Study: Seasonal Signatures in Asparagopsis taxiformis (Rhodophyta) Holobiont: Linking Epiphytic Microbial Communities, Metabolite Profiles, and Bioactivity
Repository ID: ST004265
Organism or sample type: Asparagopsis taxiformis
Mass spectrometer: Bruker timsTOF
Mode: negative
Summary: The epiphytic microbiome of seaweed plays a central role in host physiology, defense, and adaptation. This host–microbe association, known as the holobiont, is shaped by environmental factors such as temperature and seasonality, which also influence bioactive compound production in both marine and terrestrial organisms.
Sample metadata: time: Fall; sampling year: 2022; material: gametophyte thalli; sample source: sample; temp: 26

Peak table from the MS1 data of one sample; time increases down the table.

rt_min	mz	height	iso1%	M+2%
4.09	308.8843	1.7e3	-	-
4.13	404.7274	1.4e3	-	-
4.14	194.9064	1.4e3	-	-
4.16	262.9080	1.8e3	-	-
4.18	291.8967	1.2e3	-	-
4.19	116.9507	2.0e3	-	-
4.21	406.7253	2.5e3	-	-
4.21	144.9756	1.5e3	-	-
4.21	408.7230	1.4e3	-	-
4.26	346.8462	1.6e3	-	-
4.26	255.1147	1.2e3	-	-
4.28	420.1877	3.4e3	-	-
4.28	306.8980	1.9e3	-	-
4.38	350.8707	1.7e3	-	-
4.40	244.9062	1.4e3	-	-
4.45	437.1936	2.9e3	-	-
4.45	310.8787	1.2e3	-	-
4.47	202.9757	1.7e3	-	-
4.47	204.9716	1.5e3	-	-
4.54	289.9864	3.9e3	-	-
4.54	287.9884	3.8e3	-	-
4.55	347.1256	4.0e3	-	-
4.59	408.7584	2.4e3	-	-
4.59	406.7601	2.0e3	-	-
4.61	440.6635	1.4e3	-	-
4.62	406.8268	1.6e3	-	-
4.62	246.9923	1.2e3	-	-
4.64	143.1082	1.8e3	-	-
4.66	180.8273	2.7e3	-	-
4.67	184.8232	2.3e3	-	-
4.71	323.9707	3.8e3	-	-
4.71	204.9715	1.3e3	-	-
4.73	215.0022	2.9e3	-	-
4.73	286.8209	1.5e3	-	-
4.73	440.8611	1.4e3	-	-
4.75	434.8442	2.2e3	-	-
4.76	456.7442	4.0e3	-	-
4.76	374.8373	2.6e3	-	-
4.76	432.8125	1.1e3	-	-
4.78	372.8399	1.3e3	-	-
